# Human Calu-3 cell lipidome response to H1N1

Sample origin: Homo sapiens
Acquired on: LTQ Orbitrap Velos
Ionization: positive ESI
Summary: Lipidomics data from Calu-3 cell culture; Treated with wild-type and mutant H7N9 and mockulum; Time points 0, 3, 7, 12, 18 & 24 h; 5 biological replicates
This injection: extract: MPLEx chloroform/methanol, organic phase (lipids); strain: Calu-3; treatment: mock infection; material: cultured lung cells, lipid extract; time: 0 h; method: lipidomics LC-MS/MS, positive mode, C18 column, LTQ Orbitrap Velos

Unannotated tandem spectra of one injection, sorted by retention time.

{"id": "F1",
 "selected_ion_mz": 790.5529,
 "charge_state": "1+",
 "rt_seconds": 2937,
 "mz": [781.600, 773.631, 772.756, 759.897, 747.594, 732.554, 731.509, 692.621, 605.699, 604.731, 591.449, 589.349, 185.040, 183.969],
 "i": [5, 20, 29, 11, 10, 4, 41, 100, 22, 4, 7, 4, 15, 48]}

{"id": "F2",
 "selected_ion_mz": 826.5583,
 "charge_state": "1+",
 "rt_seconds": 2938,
 "mz": [649.476, 528.262, 527.252, 488.287, 468.179, 368.322, 367.318, 340.293, 339.291, 306.980, 305.980, 184.073, 120.966, 104.107],
 "i": [3, 4, 9, 2, 4, 4, 3, 4, 3, 11, 28, 100, 5, 6]}

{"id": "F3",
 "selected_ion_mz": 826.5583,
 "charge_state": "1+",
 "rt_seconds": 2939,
 "mz": [808.668, 770.731, 769.551, 766.652, 765.533, 739.581, 724.726, 618.808, 543.080, 527.345, 487.388, 307.016, 306.014, 184.040],
 "i": [93, 34, 34, 72, 54, 48, 49, 50, 45, 35, 100, 33, 83, 52]}

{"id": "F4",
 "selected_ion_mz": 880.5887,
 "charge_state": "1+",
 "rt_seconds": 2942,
 "mz": [871.810, 862.652, 822.649, 821.779, 820.580, 794.205, 793.526, 720.712, 614.490, 600.499, 599.588, 553.526, 502.592, 494.369],
 "i": [14, 36, 8, 49, 44, 10, 100, 11, 13, 15, 9, 9, 13, 46]}

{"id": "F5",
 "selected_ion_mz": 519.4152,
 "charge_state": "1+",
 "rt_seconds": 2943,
 "mz": [512.435, 504.373, 496.232, 491.425, 473.508, 353.432, 309.305, 235.201],
 "i": [56, 24, 100, 76, 16, 62, 59, 96]}

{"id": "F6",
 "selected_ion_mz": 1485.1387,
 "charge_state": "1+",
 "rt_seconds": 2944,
 "mz": [966.488, 965.623, 885.745, 796.749, 782.609, 704.597, 703.612],
 "i": [3, 100, 3, 7, 73, 3, 50]}

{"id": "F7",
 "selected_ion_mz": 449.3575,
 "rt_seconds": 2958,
 "mz": [449.358, 431.326, 427.813, 409.789, 393.260, 308.074, 262.823, 258.172, 151.027, 150.026, 149.023, 124.868, 123.118, 111.935],
 "i": [100, 5, 5, 6, 6, 5, 6, 5, 12, 32, 46, 5, 7, 5]}

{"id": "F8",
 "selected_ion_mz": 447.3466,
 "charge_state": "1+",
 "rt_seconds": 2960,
 "mz": [307.168, 289.112, 149.001, 141.062, 99.063],
 "i": [26, 100, 4, 54, 11]}

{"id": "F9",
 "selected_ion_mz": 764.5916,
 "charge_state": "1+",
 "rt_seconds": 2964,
 "mz": [666.459, 623.502, 339.289, 337.273, 265.252, 186.078, 185.077, 184.073, 135.117, 121.101, 119.085, 109.101, 95.086, 91.054],
 "i": [15, 20, 16, 5, 2, 3, 5, 100, 2, 3, 2, 3, 4, 2]}

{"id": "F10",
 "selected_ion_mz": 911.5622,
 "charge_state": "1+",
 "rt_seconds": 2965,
 "mz": [669.707, 651.585, 629.581, 282.962],
 "i": [5, 100, 20, 39]}

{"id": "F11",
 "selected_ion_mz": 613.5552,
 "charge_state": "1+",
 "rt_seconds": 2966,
 "mz": [595.543, 557.345, 381.384, 343.228, 327.291, 309.237, 291.250, 287.284, 271.251, 269.154, 253.297, 203.176, 201.125, 171.091],
 "i": [8, 10, 13, 14, 16, 36, 10, 29, 16, 100, 14, 33, 12, 11]}

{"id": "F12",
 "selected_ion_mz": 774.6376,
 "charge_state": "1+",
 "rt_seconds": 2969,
 "mz": [765.592, 757.430, 756.416, 715.800, 650.653, 631.463, 608.548, 602.708, 568.417, 390.279, 277.205, 185.092, 184.011],
 "i": [4, 4, 14, 4, 5, 3, 3, 5, 2, 2, 2, 9, 100]}

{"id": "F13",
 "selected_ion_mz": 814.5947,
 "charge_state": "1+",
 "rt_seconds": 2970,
 "mz": [814.588, 801.282, 796.827, 782.769, 771.617, 770.058, 755.567, 729.629, 716.540, 695.863, 684.715, 679.724, 531.250, 183.945],
 "i": [100, 7, 45, 18, 9, 7, 23, 45, 37, 11, 8, 7, 12, 66]}

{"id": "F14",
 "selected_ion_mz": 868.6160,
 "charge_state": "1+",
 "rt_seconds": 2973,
 "mz": [859.743, 850.723, 809.657, 808.661, 781.698, 770.731, 728.661, 685.381, 683.629, 611.594, 604.658, 564.196, 258.083, 184.025],
 "i": [44, 84, 45, 68, 100, 56, 60, 59, 59, 95, 46, 41, 55, 51]}

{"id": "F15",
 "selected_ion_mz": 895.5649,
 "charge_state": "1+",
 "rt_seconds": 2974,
 "mz": [653.575, 636.352, 635.554, 613.579, 429.269, 282.944],
 "i": [14, 3, 80, 100, 2, 35]}

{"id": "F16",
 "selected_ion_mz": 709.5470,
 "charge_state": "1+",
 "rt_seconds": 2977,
 "mz": [187.081, 186.077, 185.077, 184.073],
 "i": [4, 28, 37, 100]}

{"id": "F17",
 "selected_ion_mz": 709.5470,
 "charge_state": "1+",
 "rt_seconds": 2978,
 "mz": [692.699, 691.530, 611.490, 585.539, 563.567, 187.051, 186.064, 184.974, 183.954],
 "i": [2, 5, 2, 2, 2, 6, 29, 42, 100]}

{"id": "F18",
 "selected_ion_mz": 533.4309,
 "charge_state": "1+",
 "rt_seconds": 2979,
 "mz": [522.156, 516.537, 515.503, 509.161, 497.683, 475.525, 459.282, 454.174, 446.430, 422.505, 378.330, 343.076, 283.068, 151.042],
 "i": [43, 59, 100, 42, 18, 36, 29, 21, 43, 18, 24, 26, 14, 18]}

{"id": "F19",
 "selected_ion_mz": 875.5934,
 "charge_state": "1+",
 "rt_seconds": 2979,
 "mz": [788.416, 690.684, 690.460, 676.469, 579.733, 574.513, 418.068, 402.013, 353.031, 291.061, 241.273, 185.076, 184.073, 146.981],
 "i": [6, 4, 29, 5, 5, 4, 5, 4, 8, 5, 5, 13, 100, 5]}

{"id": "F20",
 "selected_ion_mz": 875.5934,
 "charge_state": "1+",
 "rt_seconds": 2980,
 "mz": [816.641, 815.636, 814.929, 788.653, 777.695, 774.393, 745.566, 738.469, 731.957, 729.576, 690.569, 619.414, 615.653, 593.413],
 "i": [20, 13, 17, 38, 18, 11, 13, 11, 12, 16, 100, 11, 18, 19]}

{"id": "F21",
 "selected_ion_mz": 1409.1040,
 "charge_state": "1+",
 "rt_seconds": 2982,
 "mz": [889.649, 720.653, 717.660, 707.267, 706.565, 704.687, 703.654, 685.637],
 "i": [100, 9, 2, 4, 77, 3, 62, 2]}

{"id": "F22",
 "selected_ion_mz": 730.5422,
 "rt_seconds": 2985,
 "mz": [712.490, 700.205, 672.522, 671.516, 670.477, 547.595, 546.543, 439.430, 397.224, 185.105, 184.056],
 "i": [2, 2, 8, 72, 74, 11, 14, 2, 3, 3, 100]}

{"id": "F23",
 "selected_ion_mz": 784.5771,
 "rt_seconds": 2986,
 "mz": [766.513, 726.721, 725.701, 724.551, 681.755, 577.792, 503.269, 501.170, 488.272, 261.994, 208.042, 186.004, 185.039, 184.100],
 "i": [10, 6, 6, 6, 5, 10, 15, 31, 9, 7, 6, 16, 25, 100]}

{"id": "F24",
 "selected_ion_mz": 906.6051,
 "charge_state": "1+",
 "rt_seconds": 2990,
 "mz": [906.610, 898.393, 888.725, 857.120, 850.637, 848.655, 847.712, 846.626, 808.620, 723.988, 719.565, 646.810, 520.365, 429.152],
 "i": [51, 10, 56, 15, 13, 28, 100, 32, 10, 14, 9, 11, 13, 12]}

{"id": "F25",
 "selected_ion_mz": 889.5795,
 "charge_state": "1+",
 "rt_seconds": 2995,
 "mz": [871.622, 853.560, 851.247, 829.592, 807.653, 804.965, 729.679, 728.815, 706.616, 629.636, 607.568, 505.674, 283.919, 283.013],
 "i": [62, 10, 20, 13, 12, 12, 11, 12, 10, 96, 40, 10, 28, 100]}

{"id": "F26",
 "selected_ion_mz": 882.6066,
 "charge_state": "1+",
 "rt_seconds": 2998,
 "mz": [864.901, 863.907, 824.639, 823.520, 822.590, 795.637, 784.950, 742.919, 689.286, 616.528, 500.491, 499.693, 359.159, 184.049],
 "i": [16, 23, 23, 36, 38, 51, 25, 18, 41, 19, 16, 16, 27, 100]}

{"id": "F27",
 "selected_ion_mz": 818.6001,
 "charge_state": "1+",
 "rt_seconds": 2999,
 "mz": [801.371, 799.822, 793.643, 776.477, 759.751, 731.599, 720.490, 680.673, 635.523, 631.614, 621.307, 551.056, 258.046, 184.076],
 "i": [39, 19, 10, 27, 22, 8, 12, 12, 34, 11, 14, 12, 25, 100]}

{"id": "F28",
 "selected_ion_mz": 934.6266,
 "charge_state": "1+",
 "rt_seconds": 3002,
 "mz": [917.749, 916.877, 916.241, 889.141, 875.694, 874.786, 789.716, 727.645, 660.590, 636.620, 629.685, 342.308, 288.041, 287.008],
 "i": [21, 18, 36, 13, 11, 21, 10, 15, 11, 25, 48, 9, 13, 100]}

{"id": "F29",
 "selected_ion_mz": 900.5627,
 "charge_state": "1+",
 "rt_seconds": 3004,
 "mz": [882.241, 878.047, 862.880, 802.920, 715.626, 641.281, 640.658, 639.671, 618.772, 485.528, 298.196, 284.092, 282.976, 277.025],
 "i": [13, 21, 12, 13, 14, 15, 100, 24, 24, 21, 10, 18, 65, 10]}

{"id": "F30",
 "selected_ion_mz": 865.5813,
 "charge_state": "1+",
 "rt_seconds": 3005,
 "mz": [848.711, 824.775, 809.478, 807.808, 806.898, 754.647, 606.947, 441.251, 417.304, 346.300, 203.035],
 "i": [50, 61, 32, 76, 12, 100, 31, 42, 32, 80, 45]}

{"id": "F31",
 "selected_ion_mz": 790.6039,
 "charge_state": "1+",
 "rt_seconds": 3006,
 "mz": [772.570, 744.605, 742.663, 731.979, 692.578, 649.521, 607.732, 539.354, 534.211, 510.125, 508.183, 506.110, 426.228, 184.011],
 "i": [26, 12, 21, 10, 56, 24, 9, 9, 12, 10, 9, 9, 6, 100]}

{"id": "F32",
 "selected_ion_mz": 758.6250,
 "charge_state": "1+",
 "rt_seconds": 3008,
 "mz": [700.630, 699.959, 682.602, 538.534, 520.538, 184.036],
 "i": [87, 8, 100, 11, 9, 10]}

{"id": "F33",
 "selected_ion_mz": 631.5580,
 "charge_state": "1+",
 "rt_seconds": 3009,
 "mz": [631.565, 613.563, 557.634, 389.387, 349.337, 343.280, 342.288, 341.308, 321.272, 293.278, 273.270, 272.257, 271.268, 265.296],
 "i": [30, 3, 3, 2, 4, 69, 100, 55, 3, 7, 3, 6, 4, 5]}

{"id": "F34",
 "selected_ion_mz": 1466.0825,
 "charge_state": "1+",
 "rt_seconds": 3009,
 "mz": [1406.110, 917.649, 916.655, 915.722, 760.705, 748.612, 747.719, 746.638, 734.650, 733.570, 732.608, 706.626],
 "i": [7, 3, 5, 4, 7, 4, 13, 13, 21, 100, 87, 7]}

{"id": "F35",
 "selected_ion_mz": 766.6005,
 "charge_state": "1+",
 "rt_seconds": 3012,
 "mz": [748.718, 723.660, 707.516, 668.505, 642.778, 638.192, 625.453, 610.611, 606.181, 604.480, 511.407, 500.416, 481.172, 183.973],
 "i": [8, 6, 25, 30, 3, 4, 6, 7, 3, 5, 7, 3, 8, 100]}

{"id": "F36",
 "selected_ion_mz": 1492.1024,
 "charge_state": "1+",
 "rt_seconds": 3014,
 "mz": [1432.078, 942.770, 786.590, 774.547, 772.578, 760.612, 759.730, 758.726, 757.701, 746.616, 734.631, 733.558, 732.542, 706.633],
 "i": [5, 5, 15, 8, 8, 94, 21, 13, 6, 13, 9, 20, 100, 15]}

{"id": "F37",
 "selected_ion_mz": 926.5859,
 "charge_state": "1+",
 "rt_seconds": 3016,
 "mz": [727.645, 726.257, 656.720, 581.368, 567.339, 483.185, 387.232, 383.200, 345.210, 298.985, 283.017, 259.074, 184.073, 174.977],
 "i": [5, 5, 5, 11, 6, 10, 8, 23, 6, 7, 13, 5, 100, 5]}

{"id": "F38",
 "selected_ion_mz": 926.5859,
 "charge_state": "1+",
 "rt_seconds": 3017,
 "mz": [911.979, 909.185, 908.426, 866.566, 765.272, 732.574, 667.432, 666.447, 605.588, 603.655, 587.256, 383.216, 345.223, 302.788],
 "i": [6, 15, 20, 9, 7, 98, 11, 100, 6, 28, 5, 13, 5, 5]}

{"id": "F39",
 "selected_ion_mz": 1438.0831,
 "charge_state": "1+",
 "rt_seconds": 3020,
 "mz": [1379.029, 917.691, 916.672, 915.670, 889.567, 817.837, 746.596, 733.518, 732.569, 720.701, 707.251, 706.553, 705.725, 704.901],
 "i": [4, 3, 8, 18, 5, 2, 15, 7, 100, 10, 5, 83, 9, 3]}

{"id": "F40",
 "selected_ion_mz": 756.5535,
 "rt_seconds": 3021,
 "mz": [697.537, 696.549, 695.592, 573.574, 572.555, 571.513, 184.035],
 "i": [36, 100, 11, 5, 15, 2, 66]}

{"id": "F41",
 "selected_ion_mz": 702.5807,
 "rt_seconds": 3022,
 "mz": [685.725, 684.583, 656.571, 620.322, 561.648, 520.573, 484.374, 459.457, 390.430, 383.388, 377.118, 361.210, 185.004, 184.085],
 "i": [3, 33, 8, 5, 32, 6, 5, 7, 5, 6, 5, 4, 5, 100]}

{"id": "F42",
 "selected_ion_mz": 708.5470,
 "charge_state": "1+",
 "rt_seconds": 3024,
 "mz": [186.077, 185.077, 184.073, 125.000],
 "i": [12, 26, 100, 5]}

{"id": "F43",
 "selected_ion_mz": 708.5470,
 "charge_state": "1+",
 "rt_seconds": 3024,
 "mz": [690.711, 186.083, 184.964, 183.980],
 "i": [3, 14, 30, 100]}

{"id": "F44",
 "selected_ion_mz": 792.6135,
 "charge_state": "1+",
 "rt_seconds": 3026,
 "mz": [775.578, 774.678, 734.594, 733.529, 694.706, 651.651, 612.711, 611.926, 609.659, 607.642, 606.639, 521.630, 262.328, 184.035],
 "i": [10, 17, 25, 100, 22, 36, 22, 6, 15, 33, 9, 6, 6, 67]}

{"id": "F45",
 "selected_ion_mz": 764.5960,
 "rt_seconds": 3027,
 "mz": [746.745, 706.590, 705.644, 666.524, 649.767, 623.513, 579.561, 578.588, 577.601, 524.362, 480.409, 183.979],
 "i": [4, 20, 4, 85, 2, 88, 24, 5, 4, 10, 4, 100]}

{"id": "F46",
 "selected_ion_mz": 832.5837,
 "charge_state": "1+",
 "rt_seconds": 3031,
 "mz": [815.030, 773.572, 772.588, 745.601, 355.136, 184.010],
 "i": [2, 3, 4, 9, 3, 100]}

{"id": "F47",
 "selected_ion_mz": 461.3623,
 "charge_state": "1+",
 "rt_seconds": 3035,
 "mz": [444.413, 443.201, 419.029, 303.294, 293.343, 279.981, 197.056],
 "i": [51, 100, 18, 26, 10, 19, 25]}

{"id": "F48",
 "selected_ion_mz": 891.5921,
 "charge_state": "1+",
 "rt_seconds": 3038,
 "mz": [873.490, 849.579, 835.859, 832.687, 831.743, 811.577, 807.642, 806.582, 793.666, 706.619, 634.384, 581.474, 478.531, 282.989],
 "i": [100, 33, 29, 27, 36, 30, 25, 34, 32, 25, 31, 24, 24, 55]}

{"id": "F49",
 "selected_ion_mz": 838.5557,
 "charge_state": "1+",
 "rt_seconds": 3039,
 "mz": [822.196, 820.805, 819.648, 779.663, 778.471, 752.502, 737.853, 650.729, 588.710, 562.450, 522.575, 474.197, 457.394, 184.029],
 "i": [16, 100, 11, 87, 11, 22, 15, 10, 39, 24, 56, 19, 24, 15]}

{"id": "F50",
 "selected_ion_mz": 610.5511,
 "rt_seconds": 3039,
 "mz": [489.051, 418.995, 415.036, 400.985, 356.064, 355.069, 299.062, 285.009, 283.263, 281.050, 262.253, 239.094, 221.084, 149.045],
 "i": [4, 4, 10, 6, 2, 100, 13, 13, 4, 12, 4, 9, 24, 8]}

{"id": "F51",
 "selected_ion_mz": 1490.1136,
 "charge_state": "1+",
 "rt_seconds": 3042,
 "mz": [1431.234, 941.600, 915.753, 817.750, 784.671, 783.646, 772.625, 758.649, 757.734, 756.628, 755.647, 746.640, 733.634, 732.613],
 "i": [5, 7, 6, 2, 2, 3, 16, 100, 14, 12, 4, 15, 9, 97]}

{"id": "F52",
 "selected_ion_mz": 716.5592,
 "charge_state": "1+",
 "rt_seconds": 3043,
 "mz": [714.343, 698.692, 450.196, 403.483, 377.332, 185.067, 183.998],
 "i": [2, 2, 3, 2, 3, 2, 100]}

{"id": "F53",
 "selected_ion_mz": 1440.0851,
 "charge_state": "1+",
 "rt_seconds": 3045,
 "mz": [917.670, 916.692, 915.710, 747.694, 746.633, 734.609, 733.603, 732.597, 721.638, 720.681, 708.626, 707.613, 706.650, 705.668],
 "i": [32, 36, 15, 14, 10, 46, 100, 68, 12, 9, 26, 79, 64, 11]}

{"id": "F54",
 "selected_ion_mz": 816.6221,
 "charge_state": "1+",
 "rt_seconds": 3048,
 "mz": [798.775, 758.549, 757.647, 756.739, 718.575, 674.449, 658.952, 645.736, 633.898, 587.603, 446.292, 363.228, 184.967, 184.010],
 "i": [44, 12, 69, 9, 100, 12, 9, 10, 19, 8, 10, 9, 12, 64]}

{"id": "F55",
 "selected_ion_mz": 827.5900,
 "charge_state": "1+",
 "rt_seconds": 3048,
 "mz": [803.853, 759.643, 708.427, 584.489, 527.257, 328.294, 305.981, 305.004, 217.127, 185.077, 184.073, 153.039, 146.999, 104.107],
 "i": [4, 4, 6, 4, 21, 4, 47, 7, 4, 15, 100, 4, 4, 10]}

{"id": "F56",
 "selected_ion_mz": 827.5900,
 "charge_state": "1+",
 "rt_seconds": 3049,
 "mz": [810.627, 809.656, 801.872, 791.534, 784.589, 768.597, 767.597, 724.554, 695.785, 559.489, 527.373, 496.555, 306.143, 184.084],
 "i": [26, 100, 36, 16, 22, 37, 48, 22, 14, 17, 24, 20, 66, 16]}

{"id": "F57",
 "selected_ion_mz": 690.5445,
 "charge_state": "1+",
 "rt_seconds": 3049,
 "mz": [549.538, 184.048],
 "i": [100, 99]}

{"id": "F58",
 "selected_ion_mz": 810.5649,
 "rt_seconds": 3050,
 "mz": [793.697, 792.587, 751.574, 723.611, 712.444, 709.630, 691.723, 625.555, 611.658, 603.621, 537.602, 262.085, 207.957, 184.086],
 "i": [22, 12, 51, 100, 34, 30, 27, 60, 100, 67, 43, 47, 50, 79]}

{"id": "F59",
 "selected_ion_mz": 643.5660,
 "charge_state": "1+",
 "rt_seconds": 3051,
 "mz": [569.589, 359.221, 345.285, 341.243, 303.209, 285.215, 267.275, 203.203, 201.129, 191.065, 189.125, 187.117, 173.169, 159.164],
 "i": [14, 100, 10, 68, 18, 40, 21, 9, 8, 26, 11, 7, 7, 7]}

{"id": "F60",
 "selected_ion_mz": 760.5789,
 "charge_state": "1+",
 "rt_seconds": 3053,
 "mz": [701.499, 619.666, 186.092, 184.993, 183.988],
 "i": [3, 2, 13, 23, 100]}

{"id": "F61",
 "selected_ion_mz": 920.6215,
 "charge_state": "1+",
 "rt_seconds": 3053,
 "mz": [911.984, 903.716, 903.019, 902.281, 879.028, 861.859, 860.607, 780.752, 754.618, 738.589, 737.737, 735.562, 552.611, 294.032],
 "i": [43, 100, 99, 42, 39, 82, 38, 59, 42, 42, 81, 67, 48, 65]}

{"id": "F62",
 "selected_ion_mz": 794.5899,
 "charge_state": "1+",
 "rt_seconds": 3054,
 "mz": [781.705, 736.369, 735.615, 664.704, 636.752, 635.553, 620.571, 614.968, 612.517, 611.462, 538.279, 463.388, 185.114, 184.015],
 "i": [2, 5, 39, 8, 5, 3, 2, 3, 12, 100, 3, 5, 2, 46]}

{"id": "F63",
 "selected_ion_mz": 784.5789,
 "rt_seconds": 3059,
 "mz": [766.518, 762.271, 725.467, 686.806, 670.634, 643.633, 565.544, 527.375, 503.238, 502.146, 501.272, 186.077, 185.082, 184.085],
 "i": [5, 3, 3, 4, 2, 5, 2, 3, 3, 4, 15, 4, 25, 100]}

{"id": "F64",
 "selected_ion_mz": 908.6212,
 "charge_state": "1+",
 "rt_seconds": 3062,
 "mz": [890.873, 854.688, 849.809, 848.842, 767.027, 752.937, 725.826, 710.551, 708.626, 631.668, 588.396, 526.434, 504.577, 355.133],
 "i": [61, 36, 100, 69, 30, 29, 41, 30, 36, 37, 30, 40, 39, 64]}

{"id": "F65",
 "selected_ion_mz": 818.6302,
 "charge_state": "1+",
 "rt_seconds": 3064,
 "mz": [802.909, 801.585, 800.728, 782.740, 781.602, 760.607, 759.654, 720.573, 667.319, 635.697, 633.862, 518.363, 481.294, 184.012],
 "i": [23, 26, 26, 13, 13, 22, 87, 17, 18, 28, 19, 13, 12, 100]}

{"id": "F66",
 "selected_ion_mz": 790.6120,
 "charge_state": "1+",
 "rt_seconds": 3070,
 "mz": [744.606, 731.617, 692.618, 649.686, 628.859, 610.496, 605.745, 603.707, 550.295, 524.373, 509.208, 282.287, 262.318, 184.013],
 "i": [2, 8, 47, 15, 3, 20, 6, 6, 9, 16, 2, 3, 12, 100]}

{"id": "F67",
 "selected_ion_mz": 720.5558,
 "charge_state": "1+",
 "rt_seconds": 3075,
 "mz": [597.546, 464.371, 184.083],
 "i": [10, 5, 100]}

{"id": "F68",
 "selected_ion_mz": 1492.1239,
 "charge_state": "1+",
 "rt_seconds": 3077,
 "mz": [1432.119, 942.694, 916.615, 915.666, 773.581, 772.599, 760.557, 759.581, 758.613, 747.614, 746.568, 734.574, 733.581, 732.600],
 "i": [7, 6, 5, 5, 17, 13, 24, 100, 84, 13, 13, 18, 89, 82]}

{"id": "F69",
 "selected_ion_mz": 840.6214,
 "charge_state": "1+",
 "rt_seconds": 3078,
 "mz": [822.752, 782.685, 781.501, 780.563, 755.656, 753.610, 742.617, 699.689, 668.626, 655.652, 653.606, 627.627, 558.313, 184.044],
 "i": [45, 11, 58, 35, 48, 11, 30, 25, 15, 100, 19, 26, 17, 34]}

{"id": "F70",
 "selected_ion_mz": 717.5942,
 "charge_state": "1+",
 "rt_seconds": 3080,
 "mz": [700.793, 696.682, 674.005, 644.147, 587.928, 536.507, 521.628, 361.252, 346.159, 341.312, 305.362, 266.148, 184.934, 184.066],
 "i": [8, 6, 3, 3, 4, 4, 6, 9, 3, 5, 4, 3, 5, 100]}

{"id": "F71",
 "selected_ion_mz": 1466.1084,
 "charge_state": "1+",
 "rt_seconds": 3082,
 "mz": [1407.128, 1406.156, 916.670, 915.645, 760.601, 759.603, 758.582, 747.614, 746.636, 734.647, 733.583, 732.606, 707.598, 706.623],
 "i": [4, 7, 8, 5, 5, 16, 12, 15, 15, 22, 100, 93, 11, 13]}

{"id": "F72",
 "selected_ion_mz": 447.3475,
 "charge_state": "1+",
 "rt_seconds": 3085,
 "mz": [429.288, 307.224, 289.085, 149.054, 141.086],
 "i": [5, 33, 100, 6, 62]}

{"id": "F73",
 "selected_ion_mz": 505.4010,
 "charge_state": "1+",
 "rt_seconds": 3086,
 "mz": [484.091, 418.031, 304.083, 252.154, 235.159],
 "i": [100, 40, 53, 36, 47]}

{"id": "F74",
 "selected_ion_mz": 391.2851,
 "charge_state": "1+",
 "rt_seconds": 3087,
 "mz": [374.372, 329.253, 325.170, 253.126, 251.031, 167.139, 148.992],
 "i": [27, 100, 24, 12, 8, 33, 53]}

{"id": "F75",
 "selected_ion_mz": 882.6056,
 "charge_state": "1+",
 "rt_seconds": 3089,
 "mz": [864.638, 852.139, 823.486, 822.570, 821.603, 795.728, 780.830, 699.068, 625.342, 504.545, 502.422, 476.445, 464.518, 305.991],
 "i": [25, 8, 26, 100, 9, 14, 8, 7, 10, 31, 21, 9, 13, 10]}

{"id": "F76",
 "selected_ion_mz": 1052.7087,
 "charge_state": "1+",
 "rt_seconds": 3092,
 "mz": [1034.760, 1019.147, 1008.973, 993.788, 992.998, 974.406, 858.646, 857.676, 796.660, 780.597, 695.881, 631.472, 575.565, 478.288],
 "i": [82, 40, 53, 36, 35, 32, 50, 32, 48, 100, 29, 33, 45, 33]}

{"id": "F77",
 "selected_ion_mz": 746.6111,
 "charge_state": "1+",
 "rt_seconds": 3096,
 "mz": [737.693, 734.437, 728.556, 725.316, 649.485, 623.590, 622.797, 621.400, 490.850, 471.578, 406.084, 269.071, 198.038, 183.996],
 "i": [6, 6, 3, 4, 5, 3, 11, 5, 5, 6, 4, 10, 3, 100]}

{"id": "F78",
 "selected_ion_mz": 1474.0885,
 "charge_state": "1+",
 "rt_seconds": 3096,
 "mz": [1415.287, 941.754, 772.785, 767.591, 760.564, 759.737, 758.625, 742.731, 741.687, 732.693, 730.713, 716.623, 715.592, 714.694],
 "i": [6, 6, 12, 4, 4, 14, 100, 14, 4, 8, 8, 92, 11, 15]}

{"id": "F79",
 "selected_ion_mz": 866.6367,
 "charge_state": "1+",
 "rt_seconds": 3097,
 "mz": [848.656, 844.256, 818.499, 808.553, 807.482, 782.325, 781.573, 779.683, 768.844, 683.452, 648.387, 507.573, 369.427, 184.030],
 "i": [73, 13, 19, 17, 100, 14, 69, 47, 19, 83, 31, 17, 23, 33]}

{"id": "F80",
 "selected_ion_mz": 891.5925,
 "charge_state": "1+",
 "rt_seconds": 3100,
 "mz": [873.671, 845.725, 833.810, 832.676, 831.631, 830.712, 806.784, 805.957, 803.541, 793.696, 776.758, 708.723, 506.527, 282.928],
 "i": [100, 18, 18, 42, 51, 24, 29, 20, 16, 17, 18, 23, 22, 16]}

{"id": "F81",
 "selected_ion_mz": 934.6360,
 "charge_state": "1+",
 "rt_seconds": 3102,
 "mz": [916.264, 898.642, 890.475, 885.205, 875.788, 874.635, 803.009, 751.907, 694.425, 689.969, 680.339, 678.376, 360.163, 322.133],
 "i": [47, 22, 19, 17, 56, 100, 21, 18, 20, 17, 19, 22, 19, 26]}

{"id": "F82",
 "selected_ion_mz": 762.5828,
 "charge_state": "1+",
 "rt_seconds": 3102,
 "mz": [621.484, 599.503, 187.081, 186.077, 185.077, 184.073, 164.008, 125.000, 120.966],
 "i": [9, 2, 3, 12, 13, 100, 5, 3, 3]}

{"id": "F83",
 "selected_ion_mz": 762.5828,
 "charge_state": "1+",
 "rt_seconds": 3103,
 "mz": [762.578, 744.673, 720.540, 719.454, 703.413, 664.552, 639.579, 622.509, 621.519, 577.605, 187.137, 185.995, 184.975, 183.980],
 "i": [16, 20, 9, 90, 9, 3, 8, 9, 100, 5, 4, 14, 19, 97]}

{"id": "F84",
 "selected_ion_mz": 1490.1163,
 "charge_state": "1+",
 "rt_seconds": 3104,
 "mz": [1431.178, 941.670, 915.696, 772.732, 759.657, 758.622, 746.619, 732.612],
 "i": [5, 6, 7, 19, 2, 100, 11, 88]}

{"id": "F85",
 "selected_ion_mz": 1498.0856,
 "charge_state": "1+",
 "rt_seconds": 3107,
 "mz": [915.755, 792.660, 782.733, 781.857, 780.892, 772.649, 766.650, 758.607, 754.654, 746.789, 740.677, 739.748, 733.488, 732.584],
 "i": [9, 15, 28, 12, 14, 13, 100, 86, 9, 8, 51, 8, 9, 59]}

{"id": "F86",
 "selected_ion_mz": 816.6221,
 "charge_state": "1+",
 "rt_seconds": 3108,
 "mz": [798.908, 758.766, 757.581, 756.513, 718.630, 703.185, 675.665, 631.726, 605.802, 585.728, 530.431, 526.513, 482.233, 184.093],
 "i": [9, 7, 49, 6, 54, 5, 100, 33, 7, 6, 10, 7, 9, 28]}

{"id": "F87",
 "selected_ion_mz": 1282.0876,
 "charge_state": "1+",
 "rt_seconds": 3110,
 "mz": [1265.046, 1263.843, 1206.322, 1156.434, 1142.930, 801.144, 780.892, 701.042, 673.131, 472.346],
 "i": [79, 14, 2, 2, 2, 6, 3, 100, 19, 2]}

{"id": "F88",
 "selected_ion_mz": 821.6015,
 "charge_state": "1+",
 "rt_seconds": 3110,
 "mz": [766.386, 765.384, 723.535, 638.428, 637.426, 325.159, 186.078, 185.077, 184.073, 125.000],
 "i": [3, 14, 9, 70, 9, 2, 2, 12, 100, 4]}

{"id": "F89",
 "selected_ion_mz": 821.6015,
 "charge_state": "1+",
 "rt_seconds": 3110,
 "mz": [821.598, 803.722, 765.487, 763.533, 762.489, 723.667, 663.587, 662.521, 639.482, 638.487, 637.541, 636.497, 634.553, 184.044],
 "i": [45, 7, 17, 9, 33, 34, 7, 5, 47, 100, 18, 7, 10, 12]}

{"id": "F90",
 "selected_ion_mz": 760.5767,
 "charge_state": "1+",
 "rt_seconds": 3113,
 "mz": [186.017, 185.010, 184.037],
 "i": [11, 25, 100]}

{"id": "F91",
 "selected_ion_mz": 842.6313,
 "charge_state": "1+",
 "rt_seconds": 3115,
 "mz": [824.713, 810.442, 781.706, 663.674, 657.552, 626.833, 588.029, 556.439, 507.679, 505.284, 502.567, 490.238, 184.955, 184.006],
 "i": [14, 4, 7, 2, 2, 4, 5, 6, 2, 3, 3, 3, 4, 100]}
